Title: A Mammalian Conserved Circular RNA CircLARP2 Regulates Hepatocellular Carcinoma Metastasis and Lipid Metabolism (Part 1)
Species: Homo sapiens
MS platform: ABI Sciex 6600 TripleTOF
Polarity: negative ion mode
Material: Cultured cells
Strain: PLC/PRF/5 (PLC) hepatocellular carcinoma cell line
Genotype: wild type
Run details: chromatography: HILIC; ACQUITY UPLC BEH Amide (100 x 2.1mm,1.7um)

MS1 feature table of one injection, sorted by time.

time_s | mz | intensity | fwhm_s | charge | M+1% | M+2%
533 | 766.5051 | 1.3e5 | 6 | 1 | 52 | -
533 | 1544.0926 | 1.2e5 | 5 | - | - | -
533 | 937.5428 | 1.2e5 | 5 | - | - | -
533 | 992.5099 | 1.1e5 | 4 | - | - | -
533 | 879.5844 | 9.6e4 | 8 | - | - | -
534 | 744.5001 | 1.1e6 | 17 | 1 | 52 | -
534 | 524.4703 | 3.7e5 | 5 | - | - | -
534 | 990.6020 | 2.4e5 | 7 | 1 | 52 | -
534 | 778.5190 | 1.7e5 | 8 | - | - | -
534 | 570.4761 | 1.6e5 | 7 | - | - | -
534 | 1532.0894 | 1.4e5 | 9 | - | - | -
536 | 766.5415 | 4.8e5 | 14 | 1 | 51 | -
536 | 900.5760 | 1.8e5 | 9 | - | - | -
536 | 236.1057 | 1.6e5 | 18 | - | - | -
536 | 221.1550 | 9.9e4 | 22 | - | - | -
537 | 1198.6309 | 3.5e5 | 7 | 1 | 59 | 27
537 | 858.5707 | 1.7e5 | 20 | - | - | -
537 | 866.4546 | 1.5e5 | 9 | - | - | -
537 | 1121.5827 | 1.1e5 | 5 | - | - | -
537 | 906.5509 | 1.1e5 | 11 | - | - | -
537 | 1737.1742 | 1.0e5 | 4 | - | - | -
538 | 804.4829 | 8.2e5 | 8 | 1 | 45 | -
538 | 1204.6480 | 7.3e5 | 8 | 1 | 65 | 25
538 | 1085.6640 | 4.5e5 | 6 | 1 | 65 | -
538 | 1090.6546 | 4.0e5 | 8 | 1 | 82 | -
538 | 1152.6299 | 3.2e5 | 8 | 1 | 75 | 37
538 | 1760.1673 | 3.1e5 | 4 | 1 | 89 | 52
538 | 618.4529 | 2.9e5 | 7 | 1 | 36 | -
538 | 1126.6313 | 2.0e5 | 7 | - | - | -
538 | 1191.7748 | 1.9e5 | 5 | 1 | 70 | -
538 | 1195.7372 | 1.4e5 | 6 | - | - | -
538 | 301.9321 | 1.3e5 | 15 | - | - | -
538 | 1786.1971 | 1.2e5 | 8 | 1 | 125 | -
538 | 860.5820 | 9.8e4 | 6 | - | - | -
539 | 821.6059 | 5.8e5 | 8 | 1 | 41 | -
539 | 293.1767 | 2.5e5 | 25 | - | - | -
539 | 1272.6342 | 1.7e5 | 7 | 1 | 56 | -
539 | 1171.6816 | 1.7e5 | 6 | - | - | -
539 | 872.4690 | 1.4e5 | 8 | 1 | 76 | -
539 | 1798.2058 | 1.2e5 | 6 | 1 | 100 | -
539 | 719.4493 | 1.1e5 | 5 | - | - | -
539 | 1266.6161 | 1.0e5 | 6 | - | - | -
539 | 742.5351 | 1.0e5 | 12 | - | - | -
539 | 1128.6330 | 9.2e4 | 6 | - | - | -
540 | 733.5057 | 3.0e5 | 8 | 1 | 29 | -
540 | 1220.6166 | 2.7e5 | 7 | 1 | 55 | -
540 | 566.4810 | 1.6e5 | 8 | - | - | -
540 | 1158.6419 | 1.4e5 | 7 | - | - | -
541 | 842.5243 | 8.3e5 | 6 | 1 | 42 | 10
541 | 820.5526 | 7.6e5 | 6 | 1 | 64 | 13
541 | 735.5702 | 6.9e5 | 6 | - | - | -
541 | 684.5447 | 6.5e5 | 5 | 1 | 40 | -
541 | 841.5258 | 6.4e5 | 8 | - | - | -
541 | 810.5307 | 5.8e5 | 10 | 1 | 49 | -
541 | 758.5373 | 3.9e5 | 18 | 1 | 51 | -
541 | 720.5230 | 3.2e5 | 9 | 1 | 44 | -
541 | 796.5161 | 1.7e5 | 10 | 1 | 39 | -
541 | 875.5619 | 1.5e5 | 10 | - | - | -
541 | 456.4076 | 9.9e4 | 4 | - | - | -
542 | 772.5166 | 6.7e5 | 11 | - | - | -
542 | 760.5538 | 4.2e5 | 10 | - | - | -
542 | 491.3432 | 4.0e5 | 6 | 1 | 33 | -
542 | 715.5134 | 3.8e5 | 8 | - | - | -
542 | 798.5371 | 2.9e5 | 8 | - | - | -
542 | 675.5476 | 1.4e5 | 5 | - | - | -
543 | 864.5795 | 3.9e5 | 8 | 1 | 53 | -
543 | 680.4896 | 3.3e5 | 7 | - | - | -
543 | 822.5299 | 2.7e5 | 8 | 1 | 59 | -
543 | 716.5711 | 2.7e5 | 6 | - | - | -
543 | 995.5110 | 2.0e5 | 4 | - | - | -
543 | 902.5944 | 1.8e5 | 9 | 1 | 57 | -
544 | 927.5253 | 8.4e5 | 6 | 1 | 55 | -
544 | 830.4971 | 7.7e5 | 5 | 1 | 51 | -
544 | 977.5410 | 7.1e5 | 6 | 1 | 46 | -
544 | 550.4860 | 5.6e5 | 9 | 1 | 39 | -
544 | 986.5384 | 5.2e5 | 5 | 1 | 58 | -
544 | 596.4917 | 4.6e5 | 10 | 1 | 45 | -
544 | 1580.1017 | 2.7e5 | 4 | 1 | 109 | -
544 | 763.5796 | 2.5e5 | 3 | - | - | -
544 | 780.5790 | 2.4e5 | 4 | 1 | 44 | -
544 | 784.5532 | 2.2e5 | 13 | - | - | -
544 | 760.4948 | 1.9e5 | 6 | 1 | 64 | -
544 | 1045.5275 | 1.2e5 | 4 | - | - | -
544 | 1545.0956 | 1.0e5 | 22 | - | - | -
545 | 980.5217 | 3.9e5 | 5 | 1 | 51 | -
545 | 840.5346 | 3.8e5 | 5 | - | - | -
545 | 1665.1024 | 3.3e5 | 5 | 1 | 89 | 47
545 | 1568.0745 | 3.1e5 | 5 | 1 | 108 | -
545 | 1715.1191 | 3.0e5 | 4 | 1 | 114 | -
545 | 1273.7691 | 2.7e5 | 5 | - | - | -
545 | 1594.1106 | 1.9e5 | 4 | 1 | 117 | 76
546 | 794.5594 | 4.5e5 | 5 | - | - | -
546 | 1691.1153 | 2.3e5 | 4 | - | - | -
546 | 846.5673 | 2.0e5 | 6 | - | - | -
546 | 746.5371 | 2.0e5 | 6 | - | - | -
546 | 1606.1067 | 1.8e5 | 6 | - | - | -
546 | 952.6098 | 1.4e5 | 5 | - | - | -
546 | 1094.6874 | 1.4e5 | 4 | - | - | -
547 | 1621.1193 | 7.2e5 | 4 | 1 | 76 | -
547 | 1612.1202 | 3.2e5 | 5 | 1 | 101 | 91
548 | 1563.1131 | 3.0e5 | 4 | - | - | -
548 | 1491.1141 | 2.7e5 | 5 | - | - | -
548 | 1465.0840 | 2.7e5 | 8 | 1 | 138 | -
549 | 877.5292 | 7.3e5 | 11 | - | - | -
549 | 1503.1214 | 4.6e5 | 6 | - | - | -
549 | 674.5140 | 4.1e5 | 12 | 1 | 49 | -
549 | 1511.1215 | 4.1e5 | 5 | 1 | 100 | -
549 | 764.5584 | 3.9e5 | 9 | - | - | -
549 | 1477.1069 | 2.7e5 | 6 | - | - | -
550 | 644.4691 | 7.5e5 | 8 | 1 | 41 | -
550 | 694.4849 | 7.4e5 | 11 | - | - | -
550 | 747.1739 | 7.2e5 | 5 | - | - | -
550 | 1588.1219 | 6.5e5 | 9 | 1 | 129 | 69
550 | 689.4990 | 4.3e5 | 7 | - | - | -
550 | 675.4826 | 3.7e5 | 15 | - | - | -
550 | 759.5190 | 3.4e5 | 10 | - | - | -
550 | 831.5320 | 2.6e5 | 8 | - | - | -
550 | 809.5182 | 1.8e5 | 7 | - | - | -
551 | 724.4962 | 8.4e5 | 6 | - | - | -
552 | 912.5695 | 1.1e6 | 14 | 1 | 40 | -
552 | 1530.1576 | 4.1e5 | 5 | - | - | -
553 | 688.4949 | 1.1e6 | 9 | - | - | -
553 | 674.4792 | 9.9e5 | 13 | - | - | -
553 | 668.4680 | 7.0e5 | 5 | - | - | -
553 | 772.5891 | 4.9e5 | 7 | - | - | -
553 | 265.1484 | 4.9e5 | 8 | - | - | -
553 | 822.5705 | 4.0e5 | 10 | - | - | -
553 | 217.8333 | 3.3e5 | 11 | - | - | -
553 | 695.4883 | 2.9e5 | 11 | - | - | -
554 | 737.5397 | 9.4e5 | 9 | 1 | 44 | -
554 | 670.4844 | 6.8e5 | 6 | - | - | -
554 | 765.5788 | 6.1e5 | 6 | 1 | 39 | -
554 | 878.5340 | 3.0e5 | 13 | - | - | -
554 | 1471.6211 | 2.8e5 | 5 | - | - | -
555 | 1612.1479 | 1.0e6 | 5 | 1 | 107 | 55
555 | 812.5274 | 7.3e5 | 5 | 1 | 67 | -
555 | 897.5531 | 6.2e5 | 5 | - | - | -
555 | 937.5856 | 6.1e5 | 5 | - | - | -
555 | 1582.1169 | 6.0e5 | 8 | 1 | 124 | -
555 | 659.4682 | 5.9e5 | 8 | - | - | -
555 | 761.5357 | 4.7e5 | 7 | - | - | -
555 | 768.5519 | 4.6e5 | 5 | - | - | -
555 | 750.1576 | 3.2e5 | 7 | - | - | -
555 | 1529.1323 | 2.6e5 | 9 | - | - | -
555 | 401.0792 | 2.0e5 | 7 | - | - | -
556 | 1537.1032 | 1.2e6 | 5 | 1 | 144 | 68
556 | 1540.0610 | 7.6e5 | 5 | 1 | 129 | 85
556 | 974.6078 | 6.9e5 | 6 | 1 | 65 | -
556 | 944.5671 | 5.4e5 | 6 | - | - | -
556 | 1521.0919 | 4.4e5 | 6 | 1 | 103 | -
556 | 810.5300 | 4.3e5 | 8 | - | - | -
557 | 856.5126 | 7.6e5 | 6 | 1 | 81 | -
557 | 903.5241 | 5.7e5 | 4 | - | - | -
557 | 231.9320 | 5.2e5 | 6 | - | - | -
557 | 311.0207 | 3.8e5 | 7 | - | - | -
558 | 1639.1737 | 3.9e5 | 4 | - | - | -
558 | 1548.1103 | 2.7e5 | 4 | - | - | -
559 | 1566.0803 | 8.3e5 | 5 | - | - | -
559 | 746.5374 | 5.1e5 | 8 | - | - | -
559 | 848.5866 | 3.4e5 | 5 | - | - | -
559 | 1608.1263 | 2.8e5 | 5 | - | - | -
560 | 722.5364 | 1.1e6 | 7 | 1 | 39 | -
560 | 906.5094 | 4.4e5 | 10 | - | - | -
560 | 734.5389 | 2.1e5 | 6 | - | - | -
561 | 1576.0818 | 6.3e5 | 6 | 1 | 84 | -
561 | 766.5178 | 3.2e5 | 5 | - | - | -
562 | 953.5394 | 8.4e5 | 9 | 1 | 66 | -
562 | 714.5557 | 8.2e5 | 8 | - | - | -
562 | 1505.1330 | 5.1e5 | 9 | 1 | 79 | -
563 | 713.5641 | 1.0e6 | 8 | - | - | -
563 | 885.0776 | 4.9e5 | 5 | - | - | -
564 | 1772.1135 | 4.9e5 | 6 | 1 | 141 | -
564 | 907.5111 | 3.1e5 | 6 | - | - | -
564 | 717.4738 | 8.6e5 | 9 | - | - | -
564 | 776.9208 | 7.3e5 | 10 | - | - | -
565 | 1070.6891 | 1.1e6 | 7 | 1 | 56 | -
565 | 1669.1245 | 2.9e5 | 5 | - | - | -
566 | 1643.1198 | 8.9e5 | 6 | 1 | 82 | 69
566 | 1492.0652 | 6.9e5 | 10 | - | - | -
566 | 659.5161 | 6.7e5 | 7 | 1 | 53 | -
566 | 253.2178 | 3.3e5 | 9 | - | - | -
567 | 1544.0782 | 5.5e5 | 4 | 1 | 60 | -
567 | 830.4992 | 4.0e5 | 5 | - | - | -
568 | 673.4844 | 6.3e5 | 9 | - | - | -
568 | 894.5513 | 3.5e5 | 7 | - | - | -
569 | 1518.0806 | 1.0e6 | 9 | 1 | 86 | -
569 | 1493.0683 | 6.9e5 | 10 | - | - | -
569 | 712.4957 | 6.4e5 | 8 | - | - | -
569 | 674.4875 | 4.4e5 | 8 | - | - | -
569 | 822.5678 | 3.6e5 | 13 | - | - | -
569 | 217.8264 | 2.9e5 | 12 | - | - | -
569 | 1602.0980 | 2.9e5 | 12 | - | - | -
570 | 726.5109 | 6.0e5 | 10 | 1 | 57 | -
570 | 758.5144 | 5.0e5 | 4 | - | - | -
570 | 749.5566 | 2.2e5 | 4 | - | - | -
571 | 777.9461 | 2.5e5 | 5 | - | - | -
572 | 864.5777 | 7.4e5 | 8 | 1 | 51 | -
572 | 802.1279 | 6.0e5 | 4 | 1 | 45 | -
572 | 1506.0914 | 3.3e5 | 8 | - | - | -
572 | 776.1337 | 3.2e5 | 4 | - | - | -
573 | 1478.0629 | 7.9e5 | 7 | 1 | 126 | 69
573 | 1452.0468 | 5.2e5 | 8 | 1 | 89 | 63
573 | 1596.1092 | 3.6e5 | 8 | 1 | 87 | -
573 | 1569.1107 | 2.6e5 | 9 | - | - | -
573 | 782.4984 | 2.5e5 | 10 | - | - | -
573 | 787.5744 | 2.3e5 | 7 | - | - | -
574 | 758.5389 | 5.5e5 | 6 | 1 | 51 | -
574 | 840.5789 | 5.0e5 | 13 | - | - | -
574 | 365.3439 | 3.0e5 | 4 | - | - | -
574 | 699.5002 | 2.4e5 | 17 | - | - | -
575 | 889.5749 | 1.1e6 | 9 | 1 | 21 | -
575 | 856.5151 | 6.3e5 | 7 | 1 | 58 | -
575 | 903.5592 | 3.1e5 | 6 | - | - | -
576 | 1566.1155 | 8.2e5 | 6 | 1 | 105 | 65
576 | 1578.0820 | 3.9e5 | 6 | 1 | 95 | -
576 | 1082.6891 | 2.4e5 | 6 | - | - | -
577 | 534.4909 | 8.4e5 | 6 | 1 | 45 | -
577 | 1505.0838 | 4.7e5 | 8 | - | - | -
577 | 824.5844 | 4.5e5 | 8 | - | - | -
577 | 780.5791 | 4.1e5 | 9 | 1 | 60 | -
577 | 1624.1364 | 3.4e5 | 7 | 1 | 90 | -
577 | 767.5543 | 2.7e5 | 8 | - | - | -
578 | 704.5264 | 9.2e5 | 8 | 1 | 41 | -
578 | 761.5819 | 7.3e5 | 8 | - | - | -
578 | 802.1503 | 7.1e5 | 6 | 1 | 47 | -
578 | 902.5558 | 5.1e5 | 8 | - | - | -
578 | 802.9993 | 4.8e5 | 6 | - | - | -
578 | 818.5738 | 4.7e5 | 11 | - | - | -
578 | 1539.1498 | 4.0e5 | 5 | - | - | -
578 | 908.5690 | 2.0e5 | 5 | - | - | -
579 | 1481.1320 | 3.7e5 | 7 | 1 | 99 | -
579 | 1476.1148 | 3.0e5 | 5 | - | - | -
580 | 1618.1488 | 6.5e5 | 8 | 1 | 108 | 85
580 | 1449.1526 | 3.6e5 | 5 | 1 | 102 | -
580 | 1631.1150 | 2.5e5 | 8 | 1 | 71 | -
580 | 1454.1674 | 2.5e5 | 5 | 1 | 95 | -
580 | 1628.1137 | 2.3e5 | 14 | 1 | 115 | -
580 | 1502.1311 | 1.1e6 | 6 | 1 | 97 | 40
580 | 784.5534 | 7.6e5 | 9 | 1 | 49 | -
580 | 812.5441 | 4.6e5 | 20 | 1 | 66 | -
580 | 802.1288 | 2.7e5 | 9 | - | - | -
580 | 792.5328 | 2.1e5 | 8 | - | - | -
582 | 1586.1431 | 1.1e6 | 10 | 1 | 98 | 48
582 | 817.5722 | 6.2e5 | 10 | - | - | -
582 | 1529.1474 | 4.0e5 | 4 | - | - | -
582 | 1393.0811 | 3.9e5 | 5 | 1 | 76 | -
582 | 863.6335 | 3.7e5 | 4 | - | - | -
582 | 1533.1637 | 3.0e5 | 5 | - | - | -
582 | 536.5067 | 3.0e5 | 4 | - | - | -
582 | 293.1772 | 1.4e5 | 9 | - | - | -
583 | 1446.0600 | 1.2e6 | 7 | 1 | 82 | 38
583 | 1388.0626 | 6.8e5 | 5 | 1 | 74 | -
583 | 696.5002 | 6.2e5 | 10 | - | - | -
583 | 928.5721 | 3.7e5 | 6 | - | - | -
583 | 235.9266 | 3.3e5 | 58 | - | - | -
583 | 1420.0466 | 2.5e5 | 8 | 1 | 89 | -
583 | 819.5456 | 2.4e5 | 9 | 1 | 64 | -
584 | 834.5303 | 5.2e5 | 15 | - | - | -
584 | 1505.0819 | 3.5e5 | 4 | - | - | -
584 | 824.5461 | 3.2e5 | 14 | - | - | -
584 | 1644.1609 | 3.0e5 | 5 | - | - | -
585 | 1472.0744 | 1.1e6 | 10 | 1 | 88 | 49
585 | 756.4833 | 1.1e6 | 7 | 1 | 46 | -
585 | 896.5669 | 1.0e6 | 8 | 1 | 55 | -
585 | 761.5559 | 6.0e5 | 4 | - | - | -
585 | 1612.1568 | 5.7e5 | 6 | 1 | 97 | 57
585 | 658.4847 | 5.0e5 | 7 | 1 | 46 | -
585 | 1377.9964 | 4.1e5 | 4 | - | - | -
585 | 1646.1415 | 3.2e5 | 15 | 1 | 54 | -
585 | 818.5389 | 2.7e5 | 8 | - | - | -
585 | 688.8219 | 2.5e5 | 6 | - | - | -
585 | 929.5389 | 2.2e5 | 5 | - | - | -
585 | 1554.0924 | 2.0e5 | 4 | - | - | -
586 | 1522.0927 | 1.0e6 | 11 | 1 | 81 | 44
586 | 1428.0156 | 7.5e5 | 5 | - | - | -
586 | 822.5673 | 3.4e5 | 9 | 1 | 58 | -
586 | 806.5934 | 3.4e5 | 8 | 1 | 48 | -
586 | 829.0103 | 2.7e5 | 9 | - | - | -
586 | 818.4540 | 2.6e5 | 5 | - | - | -
586 | 738.1316 | 2.3e5 | 5 | - | - | -
586 | 868.4694 | 2.2e5 | 5 | - | - | -
586 | 828.1279 | 1.9e5 | 7 | - | - | -
586 | 754.5417 | 1.7e5 | 5 | - | - | -
586 | 723.5193 | 1.5e5 | 11 | - | - | -
587 | 1496.0749 | 7.5e5 | 8 | 1 | 97 | 103
587 | 1478.0276 | 5.0e5 | 6 | 1 | 96 | -
587 | 738.8734 | 3.2e5 | 5 | - | - | -
587 | 937.5859 | 3.2e5 | 5 | 1 | 69 | -
587 | 835.5347 | 2.7e5 | 12 | - | - | -
587 | 1470.0601 | 2.3e5 | 8 | - | - | -
587 | 1531.0968 | 4.9e5 | 4 | - | - | -
587 | 891.5974 | 3.9e5 | 8 | - | - | -
587 | 1404.0222 | 3.2e5 | 7 | 1 | 113 | -
587 | 1458.0589 | 2.9e5 | 4 | - | - | -
587 | 1493.1042 | 2.6e5 | 6 | - | - | -
588 | 1454.0285 | 7.0e5 | 7 | 1 | 88 | 36
588 | 1621.1557 | 3.0e5 | 12 | 1 | 68 | -
588 | 752.5274 | 2.4e5 | 11 | - | - | -
588 | 1552.0551 | 1.3e5 | 8 | - | - | -
589 | 1504.0441 | 3.6e5 | 7 | 1 | 96 | -
589 | 714.1475 | 2.3e5 | 6 | - | - | -
589 | 281.2493 | 1.6e5 | 18 | - | - | -
590 | 1434.0566 | 4.8e5 | 6 | 1 | 74 | -
590 | 904.5706 | 4.1e5 | 6 | 1 | 56 | -
590 | 1299.7840 | 4.0e5 | 8 | - | - | -
590 | 1603.0852 | 2.0e5 | 6 | - | - | -
592 | 1480.0422 | 9.7e5 | 5 | 1 | 104 | 42
592 | 920.6364 | 4.3e5 | 6 | 1 | 52 | -
592 | 1484.0744 | 4.0e5 | 9 | 1 | 87 | 50
592 | 684.5001 | 2.9e5 | 6 | - | - | -
592 | 764.9145 | 2.8e5 | 6 | - | - | -
592 | 955.5561 | 2.8e5 | 8 | 1 | 66 | -
592 | 848.5473 | 2.3e5 | 20 | - | - | -
592 | 1502.0323 | 2.1e5 | 7 | - | - | -
592 | 844.4690 | 1.9e5 | 7 | - | - | -
592 | 1572.1111 | 1.0e5 | 6 | 1 | 109 | -
593 | 1530.0683 | 7.1e5 | 4 | 1 | 84 | -
593 | 1583.1351 | 4.3e5 | 6 | 1 | 43 | -
593 | 894.4863 | 2.4e5 | 5 | - | - | -
593 | 1598.1381 | 1.4e5 | 5 | - | - | -
594 | 1221.7867 | 8.5e5 | 6 | 1 | 81 | 56
594 | 1548.1153 | 7.2e5 | 10 | 1 | 91 | 51
594 | 930.5874 | 2.7e5 | 5 | 1 | 64 | -
594 | 1300.7861 | 2.4e5 | 7 | - | - | -
594 | 867.5987 | 2.4e5 | 12 | - | - | -
594 | 556.4971 | 2.2e5 | 5 | - | - | -
594 | 1610.1572 | 1.4e5 | 4 | - | - | -
594 | 1510.0918 | 8.3e5 | 6 | 1 | 80 | -
594 | 821.5574 | 3.3e5 | 13 | - | - | -
595 | 820.5521 | 3.5e5 | 9 | - | - | -
595 | 1526.1221 | 3.2e5 | 8 | - | - | -
595 | 1482.1058 | 3.0e5 | 7 | 1 | 75 | -
595 | 1595.1464 | 2.8e5 | 13 | - | - | -
595 | 1568.1348 | 1.8e5 | 6 | 1 | 114 | -
597 | 858.5542 | 9.1e5 | 10 | 1 | 47 | -
597 | 1506.1105 | 8.8e5 | 7 | 1 | 94 | -
597 | 1574.1412 | 6.9e5 | 7 | 1 | 104 | 60
597 | 670.4854 | 3.0e5 | 8 | - | - | -
597 | 1633.1342 | 2.1e5 | 7 | - | - | -
597 | 864.5640 | 1.8e5 | 5 | - | - | -
598 | 1556.1255 | 8.8e5 | 8 | 1 | 88 | 37
598 | 1504.0806 | 5.0e5 | 11 | 1 | 74 | -
598 | 676.4975 | 2.4e5 | 10 | - | - | -
598 | 1530.0961 | 9.1e5 | 9 | 1 | 116 | 65
598 | 746.1637 | 5.4e5 | 7 | - | - | -
598 | 1460.0733 | 5.0e5 | 10 | 1 | 89 | -
598 | 790.9686 | 3.8e5 | 9 | - | - | -
598 | 850.5957 | 2.5e5 | 6 | - | - | -
598 | 780.5369 | 1.9e5 | 7 | - | - | -
600 | 746.1423 | 1.2e6 | 7 | 1 | 50 | -
600 | 746.9090 | 9.1e5 | 8 | - | - | -
600 | 1438.0696 | 5.6e5 | 5 | 1 | 83 | 51
600 | 1436.8678 | 4.9e5 | 8 | 1 | 108 | -
600 | 1582.1409 | 4.7e5 | 10 | - | - | -
600 | 436.2850 | 4.0e5 | 8 | - | - | -
600 | 217.8175 | 2.2e5 | 24 | - | - | -
600 | 1538.1022 | 1.1e6 | 5 | 1 | 97 | 55
600 | 777.5630 | 8.3e5 | 7 | - | - | -
600 | 747.8929 | 5.6e5 | 8 | - | - | -
600 | 327.2342 | 5.1e5 | 9 | - | - | -
600 | 876.4738 | 5.1e5 | 9 | 1 | 56 | -
600 | 1516.0180 | 3.1e5 | 6 | - | - | -
600 | 1410.8533 | 3.1e5 | 5 | 1 | 83 | -
600 | 1560.0674 | 2.6e5 | 8 | 1 | 106 | -
600 | 418.2749 | 1.8e5 | 6 | - | - | -
601 | 491.3622 | 2.1e5 | 14 | - | - | -
602 | 293.1769 | 1.9e5 | 10 | - | - | -
603 | 875.5696 | 1.1e6 | 9 | - | - | -
603 | 1489.0618 | 7.2e5 | 6 | - | - | -
603 | 1465.0882 | 6.0e5 | 10 | - | - | -
603 | 1564.1258 | 5.0e5 | 6 | 1 | 78 | 47
603 | 837.5522 | 4.5e5 | 9 | - | - | -
604 | 522.4912 | 8.2e5 | 7 | 1 | 36 | -
604 | 1558.1171 | 3.4e5 | 7 | 1 | 60 | -
604 | 1562.1446 | 2.9e5 | 11 | 1 | 107 | -
604 | 835.5353 | 2.0e5 | 15 | - | - | -
604 | 1608.1646 | 1.6e5 | 4 | 1 | 134 | -
605 | 1544.1155 | 1.0e6 | 6 | 1 | 103 | -
605 | 726.5117 | 6.5e5 | 7 | 1 | 26 | -
605 | 1546.0776 | 5.0e5 | 4 | 1 | 135 | 78
605 | 1515.0754 | 4.9e5 | 8 | - | - | -
605 | 1513.1114 | 4.2e5 | 5 | - | - | -
605 | 1486.0911 | 3.6e5 | 7 | 1 | 78 | -
605 | 772.1386 | 3.6e5 | 7 | - | - | -
605 | 1588.1553 | 3.0e5 | 7 | 1 | 139 | -
605 | 1550.0763 | 2.3e5 | 4 | - | - | -
605 | 816.1531 | 2.3e5 | 6 | - | - | -
605 | 1602.1540 | 1.6e5 | 14 | - | - | -
606 | 866.5950 | 1.0e6 | 8 | 1 | 50 | -
606 | 884.5683 | 8.9e5 | 9 | 1 | 56 | 17
606 | 1490.1029 | 8.5e5 | 7 | 1 | 104 | -
606 | 1534.1474 | 6.5e5 | 9 | 1 | 95 | -
606 | 808.5159 | 6.4e5 | 8 | 1 | 46 | 23
606 | 902.4913 | 2.9e5 | 6 | - | - | -
606 | 1233.7893 | 2.1e5 | 6 | - | - | -
606 | 762.9680 | 1.6e5 | 12 | - | - | -
607 | 700.5764 | 4.0e5 | 7 | 1 | 35 | -
607 | 1458.0937 | 3.8e5 | 9 | 1 | 92 | -
607 | 1207.7735 | 2.1e5 | 5 | - | - | -
607 | 892.6117 | 2.1e5 | 6 | - | - | -
